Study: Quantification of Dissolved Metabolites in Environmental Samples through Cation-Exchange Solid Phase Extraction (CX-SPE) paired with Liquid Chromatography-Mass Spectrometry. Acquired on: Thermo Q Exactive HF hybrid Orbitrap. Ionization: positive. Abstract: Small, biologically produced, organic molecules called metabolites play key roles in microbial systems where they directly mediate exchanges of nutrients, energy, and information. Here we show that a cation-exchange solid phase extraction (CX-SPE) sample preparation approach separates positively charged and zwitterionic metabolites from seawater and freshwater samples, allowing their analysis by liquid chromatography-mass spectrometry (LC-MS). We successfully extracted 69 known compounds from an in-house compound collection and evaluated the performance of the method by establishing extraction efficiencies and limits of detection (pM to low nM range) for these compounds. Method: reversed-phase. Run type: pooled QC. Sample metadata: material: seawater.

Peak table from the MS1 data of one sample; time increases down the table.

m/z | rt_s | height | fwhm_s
442.202 | 534 | 4.7e4 | 6
346.057 | 535 | 5.2e4 | 4
269.117 | 535 | 6.6e4 | 4
339.153 | 535 | 2.0e5 | 7
222.493 | 536 | 4.6e4 | 2
294.197 | 536 | 4.6e4 | 8
162.984 | 537 | 7.1e4 | 222
217.122 | 537 | 4.5e4 | 11
474.210 | 537 | 2.4e5 | 9
390.155 | 537 | 5.7e4 | 8
314.185 | 538 | 2.0e5 | 3
135.097 | 538 | 8.0e4 | 3
192.096 | 538 | 7.4e4 | 3
433.184 | 538 | 5.6e4 | 8
307.097 | 539 | 4.9e4 | 3
273.999 | 539 | 4.7e4 | 12
207.174 | 539 | 1.0e5 | 4
362.124 | 539 | 9.8e4 | 8
187.094 | 539 | 5.3e4 | 5
319.133 | 540 | 2.0e5 | 4
219.117 | 540 | 6.5e4 | 3
207.607 | 540 | 5.5e4 | 5
226.217 | 540 | 5.1e4 | 4
169.009 | 540 | 8.8e4 | 339
328.191 | 540 | 5.8e4 | 3
283.133 | 541 | 4.3e5 | 3
195.070 | 541 | 1.3e5 | 3
305.115 | 541 | 6.5e4 | 3
502.223 | 541 | 5.5e4 | 5
202.070 | 541 | 1.8e5 | 3
498.120 | 541 | 5.7e4 | 4
437.044 | 542 | 1.1e5 | 9
95.050 | 542 | 3.6e5 | 9
102.092 | 542 | 2.2e5 | 2
348.160 | 543 | 7.7e4 | 7
255.102 | 543 | 5.6e4 | 4
151.005 | 543 | 4.9e4 | 8
113.036 | 544 | 7.9e4 | 8
101.980 | 544 | 4.8e4 | 5
156.991 | 544 | 1.8e5 | 21
102.092 | 544 | 2.3e5 | 2
209.077 | 544 | 1.0e5 | 35
227.200 | 544 | 6.3e4 | 7
93.022 | 545 | 1.5e5 | 439
318.281 | 545 | 8.0e4 | 4
420.129 | 545 | 5.2e4 | 5
174.999 | 545 | 5.1e4 | 48
95.044 | 545 | 1.7e5 | 369
95.050 | 546 | 3.9e5 | 2
103.034 | 546 | 4.5e4 | 18
188.563 | 546 | 3.1e5 | 5
208.615 | 546 | 8.0e4 | 5
327.008 | 546 | 4.7e4 | 5
209.190 | 546 | 1.4e5 | 6
272.259 | 546 | 1.1e5 | 7
255.196 | 546 | 7.0e4 | 5
281.117 | 547 | 6.9e4 | 3
376.260 | 547 | 3.9e5 | 3
421.318 | 547 | 2.1e5 | 3
263.107 | 547 | 4.9e4 | 2
272.222 | 547 | 1.3e5 | 4
426.207 | 548 | 6.1e4 | 4
398.242 | 548 | 5.1e4 | 3
254.211 | 548 | 5.9e4 | 3
196.152 | 548 | 5.3e4 | 15
266.884 | 548 | 4.5e4 | 195
188.563 | 549 | 3.0e5 | 3
234.185 | 549 | 9.5e4 | 6
460.212 | 549 | 1.2e5 | 4
440.062 | 549 | 6.6e4 | 4
227.064 | 549 | 5.0e4 | 16
102.092 | 550 | 2.0e5 | 2
174.034 | 550 | 5.5e4 | 107
274.993 | 550 | 5.7e4 | 195
261.149 | 551 | 6.3e4 | 3
287.164 | 551 | 5.7e4 | 4
209.154 | 551 | 4.5e4 | 10
188.563 | 552 | 3.1e5 | 2
102.092 | 552 | 2.0e5 | 2
339.153 | 552 | 3.6e5 | 4
289.176 | 552 | 1.2e5 | 5
334.234 | 552 | 7.0e4 | 5
311.158 | 552 | 5.4e4 | 5
448.218 | 553 | 3.7e5 | 3
331.133 | 553 | 2.2e5 | 6
440.171 | 553 | 2.1e5 | 5
295.191 | 553 | 1.4e5 | 4
431.192 | 553 | 9.2e4 | 3
453.173 | 553 | 7.7e4 | 4
259.165 | 553 | 6.4e4 | 4
318.300 | 553 | 5.8e4 | 3
372.159 | 553 | 4.5e4 | 4
188.563 | 553 | 3.3e5 | 4
476.250 | 553 | 1.4e5 | 3
269.175 | 553 | 5.9e4 | 3
222.490 | 553 | 5.6e4 | 8
468.202 | 553 | 5.3e4 | 6
247.169 | 554 | 5.0e4 | 3
141.983 | 555 | 4.9e4 | 6
95.050 | 556 | 3.3e5 | 26
102.092 | 556 | 2.6e5 | 4
153.993 | 556 | 9.6e4 | 331
188.563 | 557 | 3.2e5 | 1
437.043 | 557 | 5.7e4 | 5
415.212 | 557 | 5.6e4 | 4
333.206 | 557 | 4.9e4 | 5
460.270 | 558 | 5.6e4 | 3
102.092 | 558 | 2.3e5 | 2
460.194 | 558 | 1.2e5 | 6
102.092 | 559 | 2.2e5 | 1
336.253 | 559 | 6.5e4 | 25
104.532 | 559 | 8.2e4 | 33
348.217 | 560 | 5.7e4 | 3
102.092 | 560 | 2.6e5 | 9
111.522 | 560 | 5.2e4 | 26
275.118 | 561 | 1.1e5 | 3
103.532 | 561 | 6.2e4 | 15
274.036 | 561 | 6.1e4 | 4
361.144 | 561 | 5.1e4 | 4
188.563 | 561 | 3.1e5 | 4
94.546 | 561 | 1.3e5 | 13
498.176 | 562 | 1.4e5 | 5
216.096 | 562 | 1.2e5 | 110
214.253 | 562 | 5.5e4 | 9
304.191 | 563 | 1.8e5 | 4
253.122 | 563 | 2.1e5 | 3
242.177 | 563 | 1.1e5 | 9
243.196 | 564 | 6.1e4 | 4
418.238 | 564 | 6.1e4 | 4
247.170 | 564 | 4.5e4 | 4
318.026 | 565 | 4.9e4 | 3
348.217 | 565 | 3.2e5 | 3
331.190 | 565 | 5.7e4 | 5
305.115 | 565 | 4.6e4 | 3
382.057 | 566 | 4.1e5 | 5
265.122 | 566 | 3.8e5 | 3
237.128 | 566 | 1.5e5 | 3
170.096 | 566 | 8.8e4 | 15
222.583 | 566 | 5.7e4 | 3
328.191 | 566 | 5.3e4 | 3
156.991 | 566 | 1.5e5 | 9
288.253 | 567 | 2.3e5 | 4
488.226 | 567 | 2.6e5 | 7
392.243 | 568 | 3.1e5 | 3
301.180 | 568 | 1.6e5 | 3
447.199 | 568 | 8.6e4 | 6
472.212 | 568 | 1.2e5 | 4
437.175 | 568 | 1.1e5 | 4
278.248 | 569 | 2.4e5 | 9
102.092 | 569 | 2.3e5 | 2
222.487 | 569 | 5.9e4 | 5
436.270 | 570 | 1.3e5 | 3
410.052 | 570 | 8.3e4 | 5
410.160 | 571 | 1.0e5 | 4
265.180 | 571 | 7.0e4 | 4
332.041 | 571 | 6.0e4 | 4
111.021 | 572 | 4.5e5 | 2
276.913 | 572 | 1.1e5 | 484
480.296 | 572 | 6.9e4 | 3
211.169 | 572 | 5.2e4 | 15
102.092 | 572 | 2.3e5 | 5
156.991 | 573 | 1.7e5 | 47
315.196 | 573 | 1.5e5 | 4
166.065 | 573 | 1.2e5 | 349
524.322 | 573 | 8.4e4 | 2
289.134 | 573 | 4.6e4 | 3
267.091 | 574 | 8.6e4 | 4
430.202 | 574 | 1.8e5 | 4
223.064 | 574 | 8.8e4 | 3
568.349 | 574 | 8.5e4 | 3
297.082 | 574 | 4.9e4 | 3
135.081 | 575 | 5.9e4 | 6
514.317 | 575 | 2.4e5 | 3
119.086 | 575 | 1.4e5 | 3
247.596 | 575 | 1.3e5 | 2
453.168 | 575 | 6.6e4 | 4
486.266 | 575 | 6.1e4 | 2
488.099 | 575 | 5.3e4 | 4
101.980 | 575 | 5.0e4 | 18
437.194 | 575 | 2.9e5 | 3
214.253 | 575 | 1.0e5 | 4
268.109 | 575 | 9.8e4 | 3
612.374 | 575 | 8.6e4 | 3
281.138 | 575 | 7.6e4 | 3
392.288 | 575 | 7.1e4 | 37
297.243 | 575 | 7.0e4 | 6
102.092 | 576 | 2.2e5 | 2
222.485 | 576 | 6.7e4 | 12
656.401 | 576 | 5.8e4 | 3
440.171 | 576 | 9.9e4 | 5
169.017 | 576 | 5.7e4 | 212
303.196 | 577 | 7.4e4 | 3
283.133 | 577 | 1.5e5 | 4
265.122 | 577 | 1.0e5 | 4
251.164 | 577 | 8.1e4 | 3
277.216 | 578 | 1.0e5 | 6
380.186 | 578 | 7.0e4 | 4
352.154 | 578 | 1.2e5 | 4
258.279 | 578 | 5.1e4 | 4
219.113 | 579 | 6.0e4 | 3
278.091 | 579 | 4.7e4 | 3
297.073 | 579 | 1.9e5 | 4
517.228 | 579 | 7.9e4 | 3
222.486 | 579 | 5.6e4 | 4
288.290 | 579 | 5.2e4 | 2
534.255 | 579 | 2.4e5 | 3
562.286 | 579 | 5.9e4 | 3
539.210 | 580 | 7.8e4 | 4
256.264 | 580 | 6.1e4 | 4
327.159 | 580 | 1.3e5 | 3
372.217 | 580 | 5.2e4 | 3
95.050 | 580 | 2.8e5 | 2
188.563 | 581 | 3.1e5 | 3
317.211 | 581 | 2.8e5 | 4
111.021 | 581 | 4.4e5 | 1
329.215 | 581 | 8.2e4 | 10
244.264 | 581 | 5.3e4 | 3
322.274 | 582 | 5.9e4 | 12
468.166 | 582 | 1.1e5 | 3
488.207 | 582 | 7.2e4 | 4
102.533 | 582 | 4.2e5 | 368
295.227 | 582 | 7.6e4 | 6
404.265 | 582 | 1.9e5 | 5
359.128 | 582 | 6.8e4 | 4
475.214 | 582 | 6.7e4 | 6
256.227 | 583 | 9.7e4 | 7
355.238 | 583 | 3.6e5 | 3
281.248 | 583 | 1.2e5 | 3
299.258 | 583 | 1.1e5 | 3
474.210 | 583 | 2.8e5 | 5
219.138 | 583 | 9.2e4 | 3
283.133 | 583 | 8.0e4 | 4
336.311 | 584 | 8.4e4 | 3
334.295 | 584 | 5.5e4 | 3
308.280 | 584 | 4.3e5 | 3
279.207 | 584 | 2.7e5 | 4
332.149 | 584 | 2.4e5 | 4
291.253 | 584 | 2.2e5 | 3
313.235 | 584 | 8.4e4 | 3
151.097 | 584 | 6.6e4 | 5
360.181 | 584 | 2.4e5 | 4
315.123 | 584 | 1.8e5 | 3
410.160 | 585 | 1.0e5 | 7
347.128 | 585 | 5.9e4 | 5
430.202 | 586 | 1.2e5 | 4
488.099 | 586 | 7.0e4 | 6
433.184 | 586 | 7.0e4 | 6
335.279 | 586 | 3.2e5 | 3
380.337 | 586 | 6.9e4 | 3
437.175 | 586 | 6.0e4 | 4
357.261 | 587 | 8.4e4 | 3
183.989 | 587 | 6.1e4 | 15
239.623 | 587 | 1.5e5 | 3
447.347 | 587 | 8.9e4 | 29
472.212 | 587 | 5.9e4 | 4
379.306 | 588 | 1.5e5 | 3
401.288 | 588 | 1.4e5 | 4
218.130 | 588 | 9.4e4 | 3
356.280 | 588 | 8.5e4 | 3
230.248 | 588 | 7.6e4 | 4
332.280 | 588 | 3.5e5 | 3
188.563 | 588 | 3.1e5 | 14
297.243 | 588 | 1.9e5 | 3
279.232 | 588 | 1.9e5 | 3
315.253 | 588 | 1.6e5 | 3
337.235 | 588 | 7.3e4 | 3
440.359 | 589 | 3.9e5 | 3
331.230 | 589 | 2.9e5 | 7
265.216 | 589 | 6.5e4 | 4
287.201 | 589 | 5.2e4 | 3
299.034 | 590 | 8.7e4 | 5
445.314 | 590 | 5.7e4 | 3
239.107 | 590 | 1.7e5 | 3
484.385 | 590 | 1.2e5 | 3
219.138 | 590 | 7.8e4 | 3
281.248 | 590 | 6.2e4 | 3
299.258 | 590 | 1.3e5 | 3
528.411 | 591 | 6.8e4 | 3
303.232 | 591 | 6.5e4 | 4
111.021 | 592 | 4.2e5 | 3
234.162 | 592 | 5.3e4 | 2
95.050 | 592 | 2.8e5 | 3
267.172 | 593 | 7.9e4 | 3
143.011 | 594 | 2.5e5 | 354
502.242 | 594 | 2.0e5 | 5
111.522 | 594 | 5.6e4 | 11
281.117 | 594 | 4.9e4 | 4
94.546 | 594 | 1.1e5 | 7
263.107 | 594 | 1.0e5 | 4
352.155 | 594 | 8.6e4 | 8
95.050 | 595 | 2.5e5 | 3
102.092 | 595 | 2.4e5 | 11
200.201 | 595 | 1.0e5 | 4
313.180 | 595 | 1.1e5 | 3
135.097 | 595 | 6.2e4 | 3
442.202 | 595 | 1.2e5 | 5
461.215 | 595 | 6.6e4 | 6
314.183 | 595 | 5.8e4 | 3
470.233 | 595 | 4.9e4 | 4
218.130 | 595 | 4.8e4 | 6
315.253 | 596 | 1.1e5 | 6
222.482 | 596 | 6.4e4 | 6
188.563 | 597 | 2.8e5 | 3
374.254 | 597 | 5.9e4 | 5
106.029 | 597 | 8.8e4 | 160
468.166 | 597 | 8.6e4 | 4
102.092 | 597 | 2.1e5 | 1
430.202 | 597 | 1.5e5 | 4
372.096 | 598 | 1.4e5 | 8
373.089 | 598 | 4.9e4 | 7
102.092 | 598 | 2.5e5 | 4
141.014 | 599 | 8.4e4 | 313
274.036 | 599 | 2.9e5 | 4
302.306 | 599 | 2.1e5 | 8
167.994 | 600 | 1.5e5 | 8
188.563 | 601 | 3.1e5 | 4
209.077 | 601 | 1.1e5 | 70
278.910 | 601 | 7.3e4 | 321
218.102 | 601 | 1.0e5 | 3
440.175 | 601 | 9.0e4 | 3
435.196 | 601 | 5.5e4 | 3
183.989 | 601 | 5.4e4 | 5
259.128 | 601 | 4.6e4 | 3
458.197 | 601 | 1.6e5 | 5
334.238 | 601 | 5.6e4 | 3
246.601 | 601 | 4.4e4 | 2
236.125 | 601 | 4.4e4 | 2
303.232 | 602 | 5.3e4 | 4
165.070 | 602 | 5.7e4 | 277
111.522 | 602 | 4.4e4 | 13
182.033 | 602 | 7.3e4 | 310
222.483 | 602 | 6.6e4 | 6
95.050 | 603 | 2.8e5 | 21
380.149 | 604 | 1.5e5 | 3
408.181 | 604 | 7.0e4 | 4
536.244 | 604 | 6.8e4 | 4
239.623 | 605 | 6.9e4 | 4
196.550 | 605 | 4.6e4 | 59
313.237 | 606 | 4.4e4 | 8
188.563 | 606 | 3.1e5 | 11
488.226 | 606 | 2.8e5 | 4
102.092 | 606 | 2.5e5 | 7
199.988 | 606 | 2.1e5 | 109
285.112 | 607 | 2.0e5 | 4
313.228 | 607 | 5.7e4 | 7
336.253 | 608 | 8.0e4 | 3
255.232 | 608 | 7.8e4 | 5
447.199 | 608 | 7.4e4 | 5
102.092 | 609 | 2.3e5 | 4
325.237 | 609 | 7.0e4 | 5
371.092 | 610 | 3.1e5 | 5
279.232 | 610 | 9.4e4 | 3
298.253 | 610 | 5.2e4 | 36
259.165 | 610 | 5.0e4 | 3
347.215 | 611 | 2.3e5 | 3
258.279 | 612 | 1.9e5 | 3
500.207 | 613 | 4.9e4 | 6
536.244 | 614 | 7.7e4 | 4
459.200 | 614 | 4.5e4 | 7
319.227 | 614 | 2.7e5 | 4
102.092 | 614 | 2.3e5 | 4
221.117 | 615 | 1.1e5 | 3
147.044 | 615 | 6.7e4 | 4
240.630 | 615 | 4.9e4 | 4
219.607 | 615 | 5.4e4 | 3
259.169 | 615 | 5.4e4 | 3
207.174 | 616 | 4.8e4 | 6
442.202 | 616 | 8.9e4 | 3
188.563 | 617 | 3.0e5 | 6
620.292 | 617 | 8.4e4 | 2
399.251 | 617 | 4.0e5 | 3
319.040 | 618 | 5.3e4 | 6
95.050 | 619 | 2.3e5 | 14
305.269 | 619 | 1.8e5 | 3
148.025 | 619 | 1.5e5 | 4
358.980 | 619 | 1.3e5 | 6
261.243 | 619 | 8.8e4 | 3
322.295 | 619 | 2.5e5 | 3
318.301 | 619 | 9.4e4 | 4
327.251 | 619 | 6.3e4 | 2
222.482 | 619 | 6.2e4 | 9
298.057 | 619 | 4.7e4 | 6
313.228 | 619 | 7.6e4 | 4
309.206 | 620 | 8.7e4 | 4
360.978 | 620 | 5.7e4 | 6
366.322 | 620 | 5.4e4 | 2
163.075 | 620 | 1.9e5 | 3
365.136 | 620 | 1.3e5 | 3
111.522 | 620 | 5.1e4 | 12
160.031 | 620 | 4.9e4 | 68
343.154 | 620 | 1.1e5 | 3
388.212 | 620 | 8.0e4 | 3
360.181 | 620 | 7.0e4 | 3
183.989 | 620 | 6.4e4 | 30
424.363 | 620 | 4.4e4 | 5
380.149 | 621 | 9.4e4 | 6
111.522 | 621 | 5.9e4 | 7
95.019 | 621 | 6.0e4 | 186
408.181 | 621 | 5.1e4 | 4
102.092 | 621 | 2.2e5 | 7
